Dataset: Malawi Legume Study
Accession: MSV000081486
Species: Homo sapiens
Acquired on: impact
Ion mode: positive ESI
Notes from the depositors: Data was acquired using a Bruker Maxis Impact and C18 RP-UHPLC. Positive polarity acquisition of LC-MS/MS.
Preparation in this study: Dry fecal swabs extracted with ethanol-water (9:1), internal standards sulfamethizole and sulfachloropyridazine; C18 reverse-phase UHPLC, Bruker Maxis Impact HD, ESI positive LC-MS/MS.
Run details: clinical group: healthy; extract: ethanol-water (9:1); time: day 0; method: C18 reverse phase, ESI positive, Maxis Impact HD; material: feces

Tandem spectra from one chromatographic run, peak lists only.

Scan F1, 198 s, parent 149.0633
80.9935 / 58,
87.0427 / 70,
103.0573 / 42,
105.0329 / 147,
121.0561 / 64,
132.0019 / 32,
149.0605 / 1000

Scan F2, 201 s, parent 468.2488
117.9966 / 104,
152.0677 / 104,
166.0869 / 101,
208.1423 / 97,
211.1244 / 194,
223.1420 / 132,
225.1408 / 146,
226.0798 / 97,
246.0467 / 90,
270.1375 / 142,
271.1522 / 163,
277.1074 / 132,
281.1224 / 101,
285.1603 / 215,
314.0897 / 104,
338.9970 / 128,
341.0922 / 94,
342.1981 / 101,
342.9366 / 139,
343.1627 / 434,
344.1704 / 1000,
344.9791 / 94,
345.1717 / 306,
356.3689 / 135,
383.0126 / 94,
438.1684 / 111,
453.8893 / 128,
468.2531 / 955

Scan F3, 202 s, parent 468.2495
122.0265 / 96,
150.0588 / 86,
156.0618 / 119,
185.0914 / 109,
209.1188 / 86,
212.1284 / 195,
248.0638 / 102,
269.1280 / 248,
270.1361 / 241,
271.1251 / 125,
272.1568 / 99,
283.1422 / 244,
285.1612 / 320,
286.1646 / 158,
341.2408 / 102,
343.1584 / 99,
344.1765 / 1000,
345.1758 / 254,
361.0627 / 119,
369.4369 / 109,
369.9659 / 99,
385.8652 / 155,
389.1421 / 102,
397.1407 / 99,
416.6550 / 89,
432.0818 / 182,
466.2886 / 89,
468.2521 / 551

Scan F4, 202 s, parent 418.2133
86.0954 / 129,
124.0793 / 127,
145.0858 / 67,
147.1512 / 74,
149.0123 / 74,
179.0183 / 89,
181.0074 / 77,
201.0131 / 67,
218.0773 / 92,
219.0943 / 127,
229.1243 / 82,
235.1210 / 144,
237.2205 / 69,
249.1451 / 141,
258.9656 / 72,
270.9922 / 67,
294.1351 / 990,
295.1356 / 186,
296.1385 / 109,
309.1577 / 69,
313.0710 / 69,
346.1427 / 92,
362.8544 / 67,
396.6812 / 99,
400.2280 / 67,
408.7332 / 97,
415.7285 / 77,
418.2094 / 1000

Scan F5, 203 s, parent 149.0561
80.0368 / 62,
105.0356 / 318,
149.0598 / 1000

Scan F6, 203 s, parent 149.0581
105.0335 / 154,
122.0212 / 38,
130.0774 / 53,
131.0563 / 31,
133.0561 / 36,
149.0602 / 1000

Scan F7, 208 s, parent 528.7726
95.0884 / 45,
99.0817 / 52,
127.0360 / 51,
129.0786 / 61,
133.0511 / 103,
149.0648 / 45,
161.1372 / 47,
166.0879 / 84,
177.1646 / 61,
220.9953 / 52,
225.1325 / 49,
255.1811 / 72,
280.0554 / 80,
291.0528 / 51,
295.0984 / 84,
352.9486 / 112,
356.6546 / 52,
360.9366 / 77,
416.3461 / 129,
417.3636 / 72,
443.4954 / 56,
453.2082 / 59,
457.7383 / 51,
468.2509 / 52,
493.2147 / 56,
519.7733 / 80,
521.4158 / 49,
528.7723 / 1000

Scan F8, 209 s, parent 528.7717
117.8895 / 33,
131.0856 / 49,
144.1039 / 51,
164.0643 / 37,
193.1286 / 41,
200.1475 / 48,
217.0660 / 35,
233.0603 / 34,
241.0703 / 34,
242.0716 / 36,
243.1170 / 42,
252.9747 / 49,
275.2096 / 42,
295.1012 / 90,
301.1498 / 33,
320.9441 / 34,
340.1543 / 42,
381.1983 / 35,
416.3715 / 39,
478.9886 / 33,
489.7893 / 46,
503.2349 / 33,
510.2695 / 47,
525.1557 / 34,
525.7635 / 48,
526.2554 / 47,
526.2885 / 54,
528.7708 / 1000

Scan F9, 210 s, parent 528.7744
142.9438 / 56,
145.0508 / 38,
163.0595 / 81,
178.1715 / 43,
231.0930 / 48,
257.1862 / 43,
258.0122 / 46,
261.0282 / 36,
277.0803 / 39,
293.1722 / 39,
302.1242 / 46,
311.8763 / 43,
312.9794 / 44,
325.3880 / 51,
338.1161 / 38,
362.0713 / 40,
369.9229 / 50,
383.3023 / 43,
416.3494 / 39,
421.3702 / 42,
457.2083 / 38,
457.7000 / 44,
464.4704 / 60,
520.2615 / 54,
525.7535 / 43,
526.2868 / 38,
527.1625 / 59,
528.7728 / 1000

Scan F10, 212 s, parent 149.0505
77.0378 / 114,
88.9514 / 124,
105.0327 / 1000,
110.0065 / 104,
122.0179 / 284,
131.0015 / 99,
132.0030 / 139

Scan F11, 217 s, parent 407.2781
125.0609 / 112,
145.0938 / 105,
147.1138 / 159,
157.0989 / 159,
159.1212 / 216,
161.1382 / 182,
171.1207 / 112,
174.1409 / 122,
185.1330 / 125,
204.1184 / 115,
205.9745 / 186,
211.1545 / 142,
212.1589 / 108,
225.1640 / 132,
256.1774 / 101,
291.1309 / 112,
307.1555 / 98,
307.2420 / 213,
325.2545 / 176,
326.2480 / 98,
335.2439 / 294,
339.2246 / 128,
353.2502 / 1000,
354.2495 / 230,
371.2526 / 574,
372.2624 / 311,
389.2670 / 223,
399.1269 / 115

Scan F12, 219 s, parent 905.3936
187.0445 / 99,
244.1007 / 81,
291.1544 / 87,
325.1039 / 114,
327.1615 / 78,
407.2706 / 123,
476.1402 / 90,
490.2084 / 81,
559.5442 / 78,
573.3841 / 87,
595.9894 / 78,
598.2358 / 75,
618.3438 / 84,
619.2476 / 141,
628.9927 / 75,
648.1035 / 117,
677.5289 / 78,
742.5876 / 81,
761.5803 / 93,
766.2574 / 90,
780.0347 / 75,
781.4086 / 84,
794.1549 / 90,
858.6852 / 93,
881.5013 / 84,
883.3824 / 141,
903.3823 / 279,
905.3950 / 1000

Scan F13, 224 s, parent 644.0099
120.0801 / 76,
132.9874 / 76,
145.1035 / 95,
147.1190 / 95,
149.0593 / 208,
155.0783 / 88,
161.0125 / 76,
174.0273 / 110,
236.0590 / 76,
252.0734 / 82,
293.1852 / 126,
320.0705 / 98,
337.0985 / 132,
353.0882 / 155,
354.1475 / 85,
389.2175 / 114,
425.0692 / 95,
442.7338 / 107,
446.0666 / 101,
453.5238 / 85,
484.2215 / 117,
499.9430 / 85,
505.9528 / 82,
521.0718 / 88,
549.2924 / 88,
587.9897 / 110,
603.9958 / 82,
644.0112 / 1000

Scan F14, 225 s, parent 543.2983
95.0551 / 276,
137.0569 / 215,
156.0384 / 196,
156.0768 / 638,
210.1306 / 209,
217.0832 / 227,
223.1250 / 282,
225.1083 / 239,
227.1812 / 239,
239.1421 / 196,
245.1938 / 288,
258.1104 / 264,
271.1465 / 442,
283.1448 / 288,
297.1578 / 472,
298.1682 / 331,
337.2607 / 264,
386.1959 / 233,
404.1991 / 436,
419.2156 / 1000,
420.2564 / 276,
421.2378 / 251,
470.2237 / 233,
486.0264 / 215,
499.6656 / 203,
510.3379 / 215,
532.7974 / 233,
543.2913 / 663

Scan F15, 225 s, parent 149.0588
88.0154 / 47,
105.0342 / 161,
106.0375 / 41,
130.0852 / 47,
131.0679 / 51,
133.8890 / 53,
136.9254 / 53,
137.0574 / 41,
149.0600 / 1000

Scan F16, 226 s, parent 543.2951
135.0774 / 197,
156.0741 / 972,
227.1430 / 279,
230.0511 / 197,
239.1557 / 197,
271.1422 / 333,
279.1754 / 204,
297.1602 / 326,
298.1651 / 252,
337.2533 / 259,
357.1700 / 252,
399.0797 / 218,
404.1924 / 340,
405.1989 / 510,
418.2256 / 510,
419.2191 / 1000,
420.2301 / 218,
421.2387 / 279,
424.6655 / 211,
427.4432 / 259,
450.9988 / 224,
479.0310 / 190,
488.9295 / 190,
493.3332 / 197,
510.3387 / 755,
515.1707 / 299,
528.3474 / 585,
541.3355 / 231

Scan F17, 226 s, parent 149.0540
77.0391 / 265,
86.0174 / 328,
105.0325 / 1000,
107.0792 / 453,
123.1154 / 437,
130.0847 / 422,
132.0063 / 375,
133.0629 / 562

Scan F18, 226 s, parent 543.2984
116.0714 / 98,
127.1072 / 98,
156.0786 / 399,
167.0178 / 98,
177.0533 / 107,
240.7435 / 92,
242.0893 / 95,
260.1819 / 113,
268.1257 / 113,
271.1423 / 191,
297.1637 / 98,
298.1656 / 199,
299.1418 / 121,
303.1458 / 90,
317.0186 / 87,
337.2436 / 168,
338.9295 / 124,
343.1077 / 95,
404.1995 / 153,
404.4167 / 92,
418.2148 / 171,
419.2208 / 1000,
477.9442 / 104,
481.1580 / 90,
487.2260 / 92,
528.3548 / 197,
529.3393 / 142,
543.2927 / 723

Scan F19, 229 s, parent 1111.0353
163.0623 / 60,
203.1769 / 63,
347.0947 / 378,
365.1006 / 54,
381.0742 / 118,
405.3531 / 74,
407.1242 / 44,
423.0825 / 119,
423.3730 / 91,
430.0918 / 47,
431.1160 / 98,
443.1198 / 54,
444.1187 / 46,
461.1271 / 268,
479.1501 / 73,
497.0729 / 70,
523.1240 / 1000,
524.1298 / 296,
525.1232 / 61,
539.0884 / 129,
540.0929 / 45,
541.1415 / 49,
557.1043 / 51,
565.2580 / 111,
565.7709 / 72,
815.3200 / 45,
1023.4775 / 57,
1111.0449 / 170

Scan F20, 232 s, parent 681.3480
120.0781 / 96,
162.0886 / 153,
164.0751 / 127,
180.0985 / 141,
192.1016 / 101,
208.1025 / 245,
213.1213 / 96,
232.0946 / 137,
248.0960 / 166,
266.0384 / 134,
266.1050 / 468,
291.1669 / 225,
331.1646 / 595,
337.0989 / 391,
343.1631 / 931,
344.1699 / 398,
361.6915 / 101,
365.1324 / 484,
373.1686 / 125,
383.1631 / 283,
391.1458 / 180,
391.1883 / 1000,
392.1902 / 199,
393.1832 / 110,
395.1666 / 163,
468.2513 / 141,
538.2559 / 113,
556.2596 / 266

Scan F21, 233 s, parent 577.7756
123.0804 / 58,
149.1388 / 41,
171.1900 / 59,
193.1583 / 43,
201.0058 / 41,
237.0284 / 48,
279.0377 / 147,
321.0509 / 47,
324.1405 / 50,
333.0494 / 54,
335.0289 / 55,
361.8692 / 45,
418.2125 / 47,
481.0880 / 272,
484.1561 / 41,
557.7807 / 88,
559.1061 / 52,
566.2657 / 1000,
566.7684 / 780,
567.2731 / 155,
567.7778 / 61,
568.2604 / 48,
575.5740 / 42,
577.7768 / 129

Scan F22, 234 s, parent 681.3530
166.0747 / 166,
208.0991 / 591,
211.1292 / 136,
232.0941 / 230,
291.1665 / 299,
323.1363 / 195,
331.1695 / 370,
332.1691 / 153,
337.1138 / 182,
343.1609 / 1000,
347.1967 / 133,
365.1378 / 318,
368.1702 / 133,
383.1651 / 302,
391.1838 / 662,
392.1785 / 182,
395.1539 / 458,
397.1862 / 166,
413.1738 / 185,
414.1604 / 169,
431.1928 / 143,
464.7967 / 136,
556.2662 / 357,
557.2708 / 143,
645.3356 / 221,
663.3521 / 182,
664.3409 / 136,
681.3544 / 568

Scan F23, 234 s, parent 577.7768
107.0799 / 81,
167.0714 / 81,
173.1319 / 89,
197.0134 / 128,
197.0415 / 83,
202.0148 / 83,
203.1790 / 125,
213.0115 / 103,
238.0298 / 139,
279.0355 / 161,
293.0240 / 89,
297.0467 / 156,
335.0282 / 144,
477.1367 / 108,
481.0878 / 156,
482.0891 / 133,
485.0927 / 131,
557.2390 / 89,
557.2792 / 142,
557.4094 / 97,
566.2165 / 117,
566.2742 / 1000,
566.7644 / 428,
566.8141 / 236,
567.2656 / 353,
567.7655 / 103,
568.9592 / 100,
575.2932 / 108

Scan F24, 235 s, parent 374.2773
119.0872 / 46,
145.1009 / 42,
159.1159 / 43,
185.1344 / 61,
213.1654 / 95,
245.1538 / 68,
313.2230 / 56,
355.2624 / 1000,
356.2672 / 242,
357.2695 / 61,
374.2781 / 121

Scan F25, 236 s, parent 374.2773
105.0713 / 62,
119.0864 / 47,
131.0848 / 61,
145.1036 / 47,
159.1159 / 112,
161.1316 / 53,
171.1165 / 61,
173.1324 / 42,
183.1191 / 53,
199.1489 / 53,
213.1612 / 171,
241.1942 / 44,
245.1539 / 45,
261.1841 / 47,
355.2629 / 1000,
356.2670 / 316,
374.2776 / 98

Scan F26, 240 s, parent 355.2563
95.0856 / 547,
119.0855 / 944,
121.1016 / 566,
133.1000 / 368,
134.1048 / 453,
135.1166 / 953,
145.1033 / 557,
146.0774 / 321,
146.1015 / 330,
147.1177 / 689,
157.1002 / 387,
159.1180 / 896,
161.1302 / 868,
171.1180 / 321,
181.1254 / 538,
183.1186 / 340,
185.1332 / 396,
195.1375 / 500,
202.1048 / 330,
209.1551 / 377,
213.1664 / 1000,
227.1825 / 557,
237.1586 / 387,
245.1586 / 528,
254.1998 / 425,
263.1432 / 358,
309.1766 / 358,
353.2193 / 585

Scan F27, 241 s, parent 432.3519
140.1118 / 42,
168.1434 / 41,
183.9858 / 47,
220.1101 / 45,
237.1761 / 44,
253.1959 / 48,
273.2249 / 112,
319.2489 / 41,
320.8998 / 47,
340.1893 / 51,
348.1348 / 48,
355.2613 / 48,
371.1415 / 66,
391.1945 / 41,
393.0641 / 44,
397.3050 / 47,
398.3168 / 44,
413.2219 / 41,
414.0856 / 61,
414.2729 / 45,
414.3357 / 1000,
415.3448 / 262,
430.3311 / 47,
432.3477 / 392

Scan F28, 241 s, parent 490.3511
119.0834 / 169,
120.0877 / 177,
135.0805 / 297,
147.1111 / 113,
225.9236 / 113,
256.2067 / 110,
271.2075 / 160,
273.2195 / 308,
274.2188 / 110,
316.1672 / 105,
355.2594 / 235,
356.2599 / 125,
373.2745 / 218,
388.0030 / 142,
395.2572 / 134,
411.3034 / 99,
412.3155 / 308,
413.3342 / 157,
428.3165 / 224,
429.3196 / 172,
430.2627 / 102,
430.3366 / 707,
431.3354 / 209,
432.3418 / 122,
443.3319 / 119,
465.2543 / 328,
488.3409 / 916,
490.3484 / 1000

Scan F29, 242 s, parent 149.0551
101.0621 / 71,
105.0293 / 171,
106.0346 / 91,
107.0847 / 51,
122.0088 / 54,
130.0864 / 80,
130.9820 / 54,
131.9089 / 77,
132.0675 / 57,
149.0582 / 1000

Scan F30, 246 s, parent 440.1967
90.0438 / 98,
117.0355 / 76,
131.0334 / 73,
134.0791 / 81,
142.9357 / 70,
145.0294 / 108,
177.0552 / 1000,
177.0823 / 106,
186.0231 / 95,
199.1492 / 70,
247.0733 / 84,
265.0582 / 81,
265.1558 / 103,
268.0464 / 70,
275.1638 / 84,
276.9102 / 68,
293.0756 / 89,
307.0956 / 203,
308.0680 / 73,
321.3032 / 68,
325.1154 / 276,
343.1607 / 70,
346.2026 / 73,
368.2893 / 87,
391.9247 / 70,
407.4812 / 106,
419.0887 / 76,
428.1964 / 81

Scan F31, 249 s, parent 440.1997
101.0737 / 101,
110.0592 / 156,
124.0737 / 248,
145.0289 / 283,
151.0709 / 88,
152.9978 / 104,
177.0276 / 117,
177.0536 / 1000,
178.0621 / 130,
181.0513 / 88,
213.0916 / 101,
215.1482 / 101,
221.1326 / 88,
263.1570 / 104,
264.2444 / 98,
268.1174 / 104,
273.0763 / 98,
308.0631 / 137,
344.9564 / 117,
351.0813 / 121,
365.2930 / 121,
370.7379 / 104,
371.3812 / 117,
415.1020 / 127,
415.7569 / 117,
417.3262 / 143,
418.8679 / 127,
431.2330 / 98

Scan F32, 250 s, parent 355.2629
81.0695 / 182,
97.1035 / 71,
111.0784 / 71,
133.1010 / 117,
135.1185 / 71,
145.1010 / 182,
147.1179 / 194,
159.1153 / 133,
161.1304 / 187,
163.0853 / 119,
173.1408 / 123,
185.1389 / 77,
187.1553 / 69,
195.1374 / 155,
199.1509 / 187,
207.1388 / 71,
209.1513 / 75,
211.1512 / 65,
215.1770 / 115,
228.0492 / 65,
239.1829 / 81,
252.9894 / 83,
275.2027 / 65,
319.2475 / 71,
322.1587 / 67,
337.2540 / 190,
353.2586 / 99,
355.2664 / 1000

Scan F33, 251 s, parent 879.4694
270.1384 / 64,
375.1952 / 91,
382.0580 / 60,
421.1581 / 54,
434.2048 / 139,
439.1882 / 75,
441.8089 / 56,
448.2237 / 118,
465.2504 / 70,
506.2292 / 108,
507.2352 / 195,
508.2443 / 87,
509.2465 / 56,
623.6202 / 64,
631.2614 / 54,
631.3138 / 616,
632.0729 / 70,
632.3272 / 178,
634.9513 / 60,
673.2079 / 54,
691.2159 / 60,
720.0197 / 58,
786.2277 / 60,
788.2416 / 56,
850.8853 / 68,
864.3638 / 54,
877.4627 / 79,
879.4628 / 1000

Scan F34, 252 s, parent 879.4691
207.0713 / 87,
272.2056 / 61,
293.1769 / 63,
343.1692 / 128,
351.0957 / 76,
390.2160 / 135,
411.2219 / 126,
422.1680 / 69,
434.2134 / 156,
435.2089 / 128,
448.2187 / 91,
463.2504 / 89,
475.4809 / 67,
491.0315 / 100,
494.2354 / 76,
506.2355 / 113,
507.2316 / 184,
509.2390 / 108,
577.2888 / 61,
599.1559 / 80,
631.3124 / 679,
632.3134 / 132,
633.3135 / 95,
634.3151 / 78,
690.8708 / 87,
708.9666 / 67,
877.4482 / 61,
879.4682 / 1000

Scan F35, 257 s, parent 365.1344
83.0832 / 60,
95.0894 / 45,
140.9617 / 75,
142.0884 / 51,
158.9975 / 41,
181.2105 / 51,
203.9299 / 66,
204.1065 / 45,
225.1315 / 56,
243.9861 / 43,
255.1861 / 64,
263.1572 / 70,
278.9716 / 75,
279.1180 / 43,
287.0743 / 53,
300.1663 / 77,
313.0999 / 60,
319.0012 / 113,
320.0729 / 77,
321.1021 / 66,
324.0309 / 47,
324.1422 / 126,
330.0671 / 45,
335.0158 / 56,
336.9457 / 45,
363.1754 / 88,
363.2135 / 70,
365.1364 / 1000

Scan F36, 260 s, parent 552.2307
145.0414 / 53,
259.8896 / 53,
395.2244 / 173,
396.2278 / 119,
397.2531 / 55,
401.0949 / 50,
411.2108 / 48,
413.2387 / 377,
414.2391 / 218,
429.2282 / 55,
431.2479 / 310,
432.2487 / 102,
449.2548 / 66,
493.2014 / 178,
494.1963 / 58,
495.1926 / 85,
511.2039 / 452,
512.2171 / 112,
513.2079 / 49,
529.2148 / 1000,
530.2175 / 258,
531.1678 / 55,
531.2120 / 75,
532.2205 / 59,
533.2102 / 53,
534.2175 / 64,
537.2870 / 46,
548.2232 / 61

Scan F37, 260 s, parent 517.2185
140.0658 / 53,
142.8994 / 49,
142.9382 / 1000,
144.9189 / 50,
144.9336 / 61,
149.1331 / 40,
190.1044 / 44,
191.1077 / 59,
357.2809 / 46,
439.9470 / 43,
440.3101 / 43,
497.2745 / 50,
510.7170 / 46,
515.2144 / 40,
515.3128 / 49,
515.3736 / 63,
515.6199 / 47,
517.2210 / 426

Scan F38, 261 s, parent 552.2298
119.0832 / 63,
269.1056 / 85,
345.2825 / 41,
361.0551 / 47,
395.2246 / 207,
396.2299 / 65,
413.2372 / 682,
414.2402 / 150,
431.2500 / 242,
432.2486 / 58,
449.2591 / 47,
493.1918 / 237,
494.2034 / 89,
511.2002 / 267,
512.2059 / 132,
513.1929 / 66,
529.2170 / 1000,
530.2124 / 313,
531.2112 / 133

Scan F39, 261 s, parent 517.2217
95.0845 / 88,
103.0518 / 62,
107.0826 / 57,
119.0853 / 57,
134.1038 / 93,
142.9383 / 1000,
147.1113 / 55,
160.9498 / 119,
189.1081 / 62,
202.1708 / 55,
222.0283 / 55,
222.9172 / 76,
225.0245 / 60,
259.0578 / 67,
314.6589 / 107,
353.2615 / 57,
357.2805 / 107,
368.0786 / 64,
378.1280 / 74,
419.2779 / 69,
420.2815 / 88,
435.2663 / 64,
435.5225 / 86,
436.2529 / 64,
455.1687 / 57,
471.0887 / 67,
515.2216 / 64,
517.2216 / 694

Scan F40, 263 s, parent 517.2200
119.0866 / 49,
122.0588 / 62,
124.1201 / 52,
140.0667 / 62,
142.9380 / 1000,
162.1159 / 62,
183.1528 / 60,
187.1558 / 65,
194.1212 / 69,
213.1673 / 60,
222.1394 / 60,
255.2162 / 75,
259.9114 / 58,
267.1663 / 58,
271.1624 / 52,
281.2430 / 52,
285.1687 / 56,
294.9914 / 54,
303.1639 / 54,
307.1730 / 62,
329.1169 / 75,
367.0784 / 54,
368.1773 / 58,
372.0991 / 88,
384.0703 / 65,
463.3044 / 71,
488.9947 / 52,
517.2238 / 695

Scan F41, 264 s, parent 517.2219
142.8913 / 41,
142.9386 / 1000,
149.0591 / 43,
160.9486 / 67,
161.1334 / 90,
168.1039 / 59,
171.1333 / 48,
221.1580 / 45,
230.2032 / 47,
241.1992 / 45,
241.9718 / 45,
276.2147 / 47,
283.1629 / 43,
313.2055 / 41,
357.2787 / 48,
363.1566 / 43,
383.7254 / 52,
386.8402 / 43,
439.2647 / 43,
453.1035 / 47,
495.6048 / 45,
514.2297 / 48,
515.3770 / 74,
517.2214 / 501

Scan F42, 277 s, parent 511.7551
85.0290 / 44,
121.1003 / 48,
133.1014 / 44,
159.1176 / 50,
175.1504 / 43,
185.0106 / 41,
261.0318 / 44,
279.0413 / 214,
280.0559 / 47,
425.1010 / 50,
481.0848 / 148,
491.2435 / 176,
491.7522 / 60,
500.2469 / 1000,
500.6935 / 43,
500.7485 / 570,
501.2519 / 213,
502.7607 / 41,
511.7549 / 83

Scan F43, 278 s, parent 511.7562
107.0929 / 50,
119.0837 / 44,
135.1169 / 79,
159.1149 / 52,
161.1302 / 121,
189.0083 / 40,
219.0155 / 62,
261.0344 / 44,
262.0503 / 41,
279.0419 / 224,
293.0229 / 51,
335.0208 / 88,
357.8694 / 41,
425.0927 / 71,
431.2566 / 61,
481.0840 / 141,
491.2450 / 100,
491.7424 / 60,
492.2281 / 40,
500.2473 / 1000,
500.6751 / 60,
500.7495 / 411,
501.2517 / 284,
501.7450 / 57,
502.2370 / 65,
511.7504 / 153

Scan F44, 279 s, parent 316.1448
105.0357 / 94,
120.0781 / 109,
124.0747 / 84,
138.0924 / 70,
149.0598 / 1000,
150.0662 / 44,
180.1022 / 750,
181.1063 / 81,
196.0659 / 45,
222.0430 / 180,
224.0593 / 46,
240.0534 / 267,
258.0638 / 179,
263.2339 / 61,
301.1531 / 51,
303.1738 / 122

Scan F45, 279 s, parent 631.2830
180.1027 / 87,
181.0997 / 61,
206.0513 / 85,
222.0449 / 96,
240.0523 / 117,
242.0591 / 90,
254.0713 / 127,
283.1297 / 62,
292.9023 / 62,
303.1483 / 61,
303.1739 / 90,
329.1157 / 133,
341.1200 / 103,
345.1215 / 67,
347.1281 / 569,
348.1315 / 160,
359.1341 / 69,
360.1234 / 72,
365.1001 / 77,
365.1382 / 697,
383.1260 / 87,
400.1218 / 90,
401.1377 / 125,
453.1982 / 66,
506.1908 / 79,
508.2057 / 141,
591.2096 / 69,
631.2828 / 1000

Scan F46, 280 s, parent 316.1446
105.0336 / 112,
120.0771 / 70,
121.0885 / 92,
124.0757 / 232,
125.0836 / 41,
149.0590 / 557,
150.0651 / 84,
166.0896 / 80,
178.0548 / 56,
180.1017 / 1000,
181.1038 / 74,
196.0661 / 79,
204.0347 / 68,
214.0762 / 40,
222.0410 / 139,
223.0518 / 50,
240.0549 / 223,
258.0687 / 150,
303.1730 / 308,
304.1675 / 96,
316.1491 / 87

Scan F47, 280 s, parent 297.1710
120.0751 / 46,
124.0775 / 83,
125.0834 / 259,
126.0907 / 428,
131.0732 / 454,
132.0792 / 70,
134.0969 / 107,
136.0761 / 49,
140.0808 / 95,
148.0731 / 49,
154.0757 / 457,
163.0805 / 58,
164.0711 / 111,
166.0867 / 1000,
167.0902 / 79,
172.0900 / 110,
179.0930 / 75,
180.1022 / 806,
181.1051 / 93,
212.1325 / 55,
225.1350 / 113,
233.1055 / 44,
235.1297 / 253,
255.1768 / 44,
271.1448 / 162,
285.1542 / 48,
291.1676 / 160

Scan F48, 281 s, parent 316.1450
105.0334 / 75,
121.0790 / 45,
124.0754 / 141,
134.0971 / 43,
149.0604 / 610,
150.0630 / 88,
166.0854 / 92,
178.0562 / 91,
180.1023 / 1000,
181.1081 / 49,
196.0687 / 49,
204.0363 / 99,
214.0828 / 65,
222.0413 / 198,
232.9253 / 42,
240.0566 / 340,
258.0647 / 186,
272.0824 / 44,
303.1689 / 270,
316.1415 / 160

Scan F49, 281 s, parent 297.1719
110.0607 / 44,
118.0658 / 46,
120.0758 / 53,
124.0709 / 85,
125.0843 / 176,
126.0924 / 302,
131.0733 / 309,
136.0776 / 117,
140.0807 / 85,
154.0765 / 418,
164.0716 / 98,
166.0869 / 1000,
167.0917 / 141,
172.0885 / 52,
179.0903 / 78,
180.1031 / 791,
181.1032 / 91,
228.1546 / 41,
235.1311 / 211,
271.1444 / 136,
291.1672 / 51

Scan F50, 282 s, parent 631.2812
141.0163 / 60,
180.1019 / 95,
218.0505 / 146,
222.0426 / 93,
237.0394 / 62,
240.0578 / 155,
249.9905 / 64,
258.0604 / 67,
295.1224 / 62,
303.1711 / 180,
306.2165 / 73,
329.1172 / 84,
337.1109 / 62,
345.1144 / 64,
347.1291 / 410,
360.1359 / 89,
365.1376 / 211,
369.1159 / 64,
377.1197 / 69,
399.1268 / 84,
401.1502 / 84,
442.1594 / 71,
452.1636 / 67,
506.6734 / 71,
508.2152 / 122,
509.1723 / 80,
509.2128 / 111,
631.2791 / 1000

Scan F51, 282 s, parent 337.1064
97.1010 / 7,
124.0774 / 9,
138.0931 / 14,
166.0863 / 8,
180.1035 / 165,
214.0791 / 15,
240.0547 / 32,
242.0668 / 7,
259.1743 / 14,
282.8515 / 7,
282.9726 / 8,
288.0098 / 7,
303.1710 / 90,
303.9488 / 7,
304.1663 / 12,
316.1135 / 20,
316.1434 / 99,
317.1408 / 7,
329.1090 / 7,
331.2352 / 7,
335.1966 / 10,
337.1057 / 1000
